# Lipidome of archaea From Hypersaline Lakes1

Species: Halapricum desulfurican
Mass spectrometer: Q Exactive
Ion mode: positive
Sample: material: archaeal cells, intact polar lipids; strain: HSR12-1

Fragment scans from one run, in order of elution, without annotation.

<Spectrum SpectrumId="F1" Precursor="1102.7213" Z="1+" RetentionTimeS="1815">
<mz>97.0292 100.9835 112.0509 132.9627 155.0105 208.0715 245.7876 396.3831 780.3408 895.2584 1061.5717 1102.7260</mz>
<int>47 26 1000 29 47 69 34 30 34 34 34 237</int>
</Spectrum>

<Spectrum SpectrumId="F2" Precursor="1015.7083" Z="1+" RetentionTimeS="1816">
<mz>88.0040 127.0835 128.0029 185.2001 185.2167 248.8701 263.9638 292.9556 365.7889 436.5122 564.2683 997.6841 1015.7092</mz>
<int>41 40 44 115 104 49 54 308 47 63 55 91 1000</int>
</Spectrum>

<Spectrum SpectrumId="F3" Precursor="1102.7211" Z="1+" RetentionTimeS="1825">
<mz>97.0290 112.0509 124.8927 208.0726 256.7357 313.6664 443.3893 456.8492 502.1215 1056.3448 1102.7130</mz>
<int>40 1000 27 89 33 24 35 30 30 39 288</int>
</Spectrum>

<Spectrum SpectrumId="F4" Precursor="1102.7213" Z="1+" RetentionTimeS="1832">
<mz>95.0248 112.0509 131.9191 208.0717 211.8758 368.2976 638.5087 711.7523 1102.7184</mz>
<int>27 1000 30 38 30 30 31 46 245</int>
</Spectrum>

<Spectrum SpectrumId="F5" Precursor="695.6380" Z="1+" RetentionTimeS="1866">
<mz>65.0065 68.9196 139.0425 141.1349 145.0273 185.7760 442.6967</mz>
<int>64 72 1000 54 63 108 68</int>
</Spectrum>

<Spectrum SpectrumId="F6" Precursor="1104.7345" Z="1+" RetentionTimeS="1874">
<mz>77.8824 79.9397 102.9906 112.0510 131.9421 208.0719 242.7518 266.3028 279.2422 324.0595 435.3267 572.1384 597.3887 637.8353 1002.9658 1104.7297</mz>
<int>28 25 32 1000 32 81 33 27 27 49 30 34 34 39 35 188</int>
</Spectrum>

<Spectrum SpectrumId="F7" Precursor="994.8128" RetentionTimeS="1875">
<mz>71.0864 85.1017 250.3106 260.7217 270.9747 288.9845 373.3635 514.8522 632.4675 746.7446</mz>
<int>388 220 214 223 666 1000 303 191 259 238</int>
</Spectrum>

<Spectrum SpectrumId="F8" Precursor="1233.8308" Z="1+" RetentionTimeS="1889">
<mz>120.9667 196.9845 638.5844 642.8152 1007.8010 1008.7990 1009.7878</mz>
<int>59 27 23 23 121 1000 40</int>
</Spectrum>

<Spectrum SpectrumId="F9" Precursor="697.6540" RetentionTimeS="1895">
<mz>57.0707 65.0063 69.0708 71.0863 85.1022 121.0321 139.0424 320.1577 354.1574 399.3293 401.3449 417.3398 419.3548 527.1356 697.6530</mz>
<int>85 64 56 141 84 378 219 62 63 582 815 88 171 64 1000</int>
</Spectrum>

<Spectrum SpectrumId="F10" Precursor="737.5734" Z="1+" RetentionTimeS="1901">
<mz>74.0972 82.0121 88.0763 110.9860 187.0208 187.0395 187.0530 196.0900 473.9826 527.9695 551.6835 737.5722</mz>
<int>112 36 50 32 106 87 42 39 38 42 39 1000</int>
</Spectrum>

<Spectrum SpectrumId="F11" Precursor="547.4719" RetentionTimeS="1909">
<mz>57.0708 70.9431 107.0496 149.0597 163.1117 167.0707 227.2130 249.2481 352.1353 364.7276 381.8030 419.3519 475.4132</mz>
<int>81 59 933 1000 95 399 76 82 63 70 70 559 237</int>
</Spectrum>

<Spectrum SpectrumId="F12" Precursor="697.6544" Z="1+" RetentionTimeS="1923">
<mz>57.0708 121.0322 139.0426 184.8312 184.8480 184.8669 325.9135 419.3557 634.4731 638.6461</mz>
<int>52 170 415 73 85 60 85 1000 56 69</int>
</Spectrum>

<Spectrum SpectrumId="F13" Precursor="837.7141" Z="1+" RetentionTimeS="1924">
<mz>70.8786 71.9008 163.1078 171.7972 185.9977 186.0179 186.0322 250.8014 711.7196 837.7152</mz>
<int>50 57 56 60 76 185 82 56 64 1000</int>
</Spectrum>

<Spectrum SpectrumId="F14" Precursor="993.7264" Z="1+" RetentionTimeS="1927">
<mz>114.8702 176.9936 185.0778 185.0922 185.1190 270.9747 288.9848 484.8791 495.8103 677.0060 745.7480 757.1077 993.7259</mz>
<int>19 30 30 55 25 117 157 22 25 28 45 26 1000</int>
</Spectrum>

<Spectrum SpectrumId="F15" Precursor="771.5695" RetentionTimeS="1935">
<mz>70.9022 74.0971 184.9262 264.9357 477.0652 650.5585 740.5463 741.5595 754.8782 771.5715</mz>
<int>32 173 105 34 35 39 55 352 43 1000</int>
</Spectrum>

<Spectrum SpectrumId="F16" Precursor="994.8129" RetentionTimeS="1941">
<mz>103.0217 112.0873 150.1505 187.1787 187.2023 187.2185 196.9089 270.9742 288.9843 485.0328 637.9887 640.2457 653.6742 711.5606 720.0306 746.7454</mz>
<int>231 309 232 263 891 537 272 752 1000 275 255 271 389 350 315 516</int>
</Spectrum>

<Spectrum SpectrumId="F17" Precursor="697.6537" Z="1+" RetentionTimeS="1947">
<mz>71.0864 121.0321 139.0424 184.8507 196.9398 312.2069 401.9941 419.3553 442.0080 532.4169</mz>
<int>72 679 296 48 46 45 53 1000 55 63</int>
</Spectrum>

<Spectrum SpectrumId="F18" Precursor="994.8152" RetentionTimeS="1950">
<mz>71.0859 144.1684 270.9753 288.9856 307.7484 395.6640 638.1504 638.4430 653.6808 772.2950 944.7037</mz>
<int>252 229 362 1000 249 276 398 316 311 276 275</int>
</Spectrum>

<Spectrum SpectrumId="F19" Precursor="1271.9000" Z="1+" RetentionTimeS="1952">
<mz>126.0551 152.0708 180.0446 184.8252 184.8415 184.8688 190.0172 191.0013 208.0278 250.0379 266.2467 268.0489 440.7024 646.6412 1246.5029</mz>
<int>113 218 48 54 67 56 155 78 416 723 54 1000 49 53 56</int>
</Spectrum>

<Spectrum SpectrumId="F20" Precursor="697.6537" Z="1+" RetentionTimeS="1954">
<mz>68.8941 121.0321 139.0425 184.8741 184.8896 196.9107 237.7356 366.8262 386.2035 419.3549 538.4368</mz>
<int>63 678 242 155 150 71 69 66 72 1000 71</int>
</Spectrum>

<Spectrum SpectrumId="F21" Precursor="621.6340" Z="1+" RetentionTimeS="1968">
<mz>50.9331 57.0709 71.0866 78.9614 81.0704 83.0863 85.1019 95.0861 97.1019 109.1018 111.1174 133.1008 135.1175 149.1329 214.8512 248.9929 480.4760 621.6346</mz>
<int>60 136 153 63 108 110 115 238 72 171 99 103 93 86 85 64 72 1000</int>
</Spectrum>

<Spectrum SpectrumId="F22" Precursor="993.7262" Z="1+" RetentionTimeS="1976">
<mz>74.9618 270.9769 288.9847 443.2053 457.3079 522.9909 711.6448 745.7402 993.7260</mz>
<int>23 67 166 28 32 33 28 49 1000</int>
</Spectrum>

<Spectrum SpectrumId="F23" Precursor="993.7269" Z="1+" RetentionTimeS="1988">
<mz>86.0717 270.9757 288.9851 398.2566 663.2365 745.7412 762.4894 990.0381 993.7266</mz>
<int>26 93 158 33 33 54 35 35 1000</int>
</Spectrum>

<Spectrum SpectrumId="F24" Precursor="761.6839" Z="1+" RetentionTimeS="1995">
<mz>57.0345 57.0708 65.0063 71.0864 121.0321 139.0425 193.0439 196.9642 401.3444 419.3553</mz>
<int>29 29 80 23 130 451 20 20 69 1000</int>
</Spectrum>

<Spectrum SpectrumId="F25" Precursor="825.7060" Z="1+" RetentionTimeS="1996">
<mz>210.8086 222.7915 314.1528 404.0452 411.1703 692.6955 745.7303 779.2468 825.7069</mz>
<int>50 48 48 46 49 50 121 56 1000</int>
</Spectrum>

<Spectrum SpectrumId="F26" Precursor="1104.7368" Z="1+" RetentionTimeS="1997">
<mz>112.0510 123.1104 128.8988 204.2618 208.0717 711.7354 739.1457 996.3947 1104.7206</mz>
<int>1000 38 39 41 80 48 63 79 233</int>
</Spectrum>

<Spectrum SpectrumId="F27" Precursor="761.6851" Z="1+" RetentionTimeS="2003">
<mz>57.0344 57.0708 65.0063 71.0863 85.1021 121.0323 139.0425 185.0169 185.0323 351.4193 401.3452 419.3554 711.8380 711.9536</mz>
<int>32 43 82 26 29 138 546 36 35 23 48 1000 25 25</int>
</Spectrum>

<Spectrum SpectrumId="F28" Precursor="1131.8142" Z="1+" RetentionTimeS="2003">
<mz>120.0034 185.0754 185.0949 230.1184 295.6740 392.3651 407.3546 425.3651 761.7044 779.7170 821.7336 833.7275 863.7361 905.7480 923.7577 997.1217 1067.6022 1085.8131 1131.8164</mz>
<int>58 125 97 65 56 57 67 92 1000 400 92 94 504 304 500 72 66 305 805</int>
</Spectrum>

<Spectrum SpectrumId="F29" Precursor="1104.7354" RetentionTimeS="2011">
<mz>112.0509 199.2390 208.0727 324.0577 383.4443 458.2321 462.1534 597.3929 708.4198 795.0496 1104.7354</mz>
<int>1000 34 51 44 35 37 35 51 42 35 157</int>
</Spectrum>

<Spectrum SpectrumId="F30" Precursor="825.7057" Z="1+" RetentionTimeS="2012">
<mz>346.2640 367.6936 711.3203 737.6307 745.7400 825.7086</mz>
<int>60 44 59 46 107 1000</int>
</Spectrum>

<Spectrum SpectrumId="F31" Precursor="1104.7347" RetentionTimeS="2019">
<mz>112.0510 113.0544 155.0108 185.0973 185.1121 185.1358 189.0004 208.0723 249.2551 293.2956 324.0582 437.1968 478.0674 491.5109 495.5378 597.3911 628.7374 721.6557 1104.7393</mz>
<int>1000 31 39 39 55 40 31 74 36 24 46 30 26 26 27 41 24 110 147</int>
</Spectrum>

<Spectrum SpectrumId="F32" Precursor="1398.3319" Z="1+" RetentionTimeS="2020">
<mz>121.0320 127.1378 139.0433 147.1932 185.1262 185.1419 210.8349 401.3449 419.3567 699.6689 1173.2909</mz>
<int>91 21 45 21 47 47 24 664 110 1000 26</int>
</Spectrum>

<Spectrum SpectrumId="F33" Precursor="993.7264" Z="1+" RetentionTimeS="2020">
<mz>130.8746 196.8966 270.9742 288.9846 345.0480 381.3745 444.6996 565.3690 711.6302 993.7267</mz>
<int>32 37 39 184 34 49 42 45 56 1000</int>
</Spectrum>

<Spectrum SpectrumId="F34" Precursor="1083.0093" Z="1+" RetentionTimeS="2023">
<mz>77.0774 85.1018 100.9898 121.0320 133.8996 139.0422 185.0781 185.0924 185.1098 316.0864 346.9980 401.3450 419.3549 456.3674 672.8615 699.6691 752.1691 752.3055 1066.5040</mz>
<int>27 35 29 156 29 57 44 64 62 35 31 513 132 34 30 1000 38 35 32</int>
</Spectrum>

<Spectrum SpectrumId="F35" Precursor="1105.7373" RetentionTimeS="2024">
<mz>76.9286 112.0509 113.0543 172.8843 184.9220 184.9404 184.9934 244.9905 245.2270 309.3580 407.8708 604.1151 721.6490 722.6523</mz>
<int>43 1000 83 50 45 56 53 48 46 48 61 58 137 256</int>
</Spectrum>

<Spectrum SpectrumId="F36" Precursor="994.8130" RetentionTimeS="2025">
<mz>70.9124 111.8919 185.1389 223.9865 288.9851 394.0679 708.6595 924.0924</mz>
<int>329 359 1000 380 987 366 399 361</int>
</Spectrum>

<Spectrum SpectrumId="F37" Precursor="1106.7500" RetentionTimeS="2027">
<mz>97.0286 112.0509 126.1533 208.0719 324.0594 349.1386 374.9609 445.9674 599.3998 722.6509 723.6569 790.7845 1106.7479</mz>
<int>34 1000 28 53 47 32 33 29 46 56 57 38 184</int>
</Spectrum>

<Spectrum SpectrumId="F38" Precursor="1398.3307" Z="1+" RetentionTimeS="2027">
<mz>121.0321 139.0425 401.3450 419.3550 699.6690 700.6717</mz>
<int>104 55 596 90 1000 41</int>
</Spectrum>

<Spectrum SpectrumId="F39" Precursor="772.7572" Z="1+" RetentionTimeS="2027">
<mz>74.0972 121.0323 401.3446 699.6703</mz>
<int>1000 27 109 172</int>
</Spectrum>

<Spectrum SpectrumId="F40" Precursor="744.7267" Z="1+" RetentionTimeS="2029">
<mz>57.0707 71.0864 81.0613 85.1016 105.1146 107.0154 121.0323 139.0426 184.8517 184.8686 307.2948 327.9807 345.0346 401.3450 419.3561 497.8433 662.5411 699.6694</mz>
<int>76 83 22 53 23 22 168 73 52 44 25 20 27 856 130 28 25 1000</int>
</Spectrum>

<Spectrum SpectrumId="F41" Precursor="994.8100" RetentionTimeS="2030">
<mz>70.9096 103.9757 139.1401 166.9567 196.0474 255.0216 266.8448 270.9738 288.9851 711.2843 834.4335</mz>
<int>259 289 343 301 319 320 306 353 1000 375 378</int>
</Spectrum>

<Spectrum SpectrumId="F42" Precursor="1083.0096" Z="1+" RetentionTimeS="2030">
<mz>121.0321 123.1644 139.0428 264.8838 342.3388 401.3451 419.3575 699.6673 700.6656</mz>
<int>94 38 59 43 38 705 126 1000 63</int>
</Spectrum>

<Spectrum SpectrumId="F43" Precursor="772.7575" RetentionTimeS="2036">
<mz>74.0972 142.8504 193.1046 232.8622 401.3441 419.3550 699.6638</mz>
<int>1000 22 23 28 104 23 126</int>
</Spectrum>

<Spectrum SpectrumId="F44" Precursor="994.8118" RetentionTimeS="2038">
<mz>69.4173 95.3124 107.2374 145.5388 146.1537 161.4339 185.5690 185.5865 187.3379 288.9846 305.6236 438.6372</mz>
<int>233 268 264 353 274 277 306 955 287 1000 297 287</int>
</Spectrum>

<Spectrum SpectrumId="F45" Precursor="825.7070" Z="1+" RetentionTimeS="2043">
<mz>78.0643 273.0440 649.7498 745.7436 757.5546 773.6437 825.7064</mz>
<int>36 38 31 123 151 31 1000</int>
</Spectrum>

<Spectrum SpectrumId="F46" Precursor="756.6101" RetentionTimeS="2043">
<mz>57.0707 81.0706 82.0742 83.0862 84.0896 93.0705 95.0862 96.0895 109.1019 110.1053 111.1173 121.1019 123.1171 124.1204 131.8273 149.1327 150.1362 151.1393 164.1520 184.9770 198.0813 217.9848 234.9687 336.9379 443.4064 458.4465 476.0799 607.5713</mz>
<int>370 831 359 434 286 327 817 345 814 577 322 293 539 448 294 404 346 320 391 1000 275 297 296 283 280 301 320 318</int>
</Spectrum>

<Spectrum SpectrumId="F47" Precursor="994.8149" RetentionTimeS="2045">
<mz>70.8825 142.0860 154.8479 187.0370 187.0613 270.9754 288.9853 380.7725 389.9286 409.3589 711.3922 865.1567 905.7729 917.9713</mz>
<int>185 227 234 351 1000 415 460 252 226 241 346 329 290 316</int>
</Spectrum>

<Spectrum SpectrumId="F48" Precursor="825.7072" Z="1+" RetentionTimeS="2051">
<mz>126.1464 183.0293 310.9806 396.4363 526.0415 536.9374 745.7354 757.5529 825.7061</mz>
<int>36 36 32 40 44 42 117 87 1000</int>
</Spectrum>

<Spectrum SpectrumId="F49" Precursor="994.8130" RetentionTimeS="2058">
<mz>270.9733 288.9855 296.2508 489.8574 568.9904 593.9998</mz>
<int>507 1000 548 506 470 468</int>
</Spectrum>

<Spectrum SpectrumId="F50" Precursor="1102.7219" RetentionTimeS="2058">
<mz>108.0408 112.0509 184.9705 184.9847 185.0069 208.0721 368.3528 383.8600 437.2635 711.8489 957.5896 960.7477 1102.7069</mz>
<int>56 1000 67 86 69 69 141 62 51 56 50 51 171</int>
</Spectrum>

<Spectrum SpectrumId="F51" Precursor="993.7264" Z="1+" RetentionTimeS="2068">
<mz>78.8698 79.1081 259.0407 270.9750 282.0176 288.9848 457.3037 527.3845 825.7083 864.4669 993.7257</mz>
<int>30 30 41 64 36 129 38 46 38 42 1000</int>
</Spectrum>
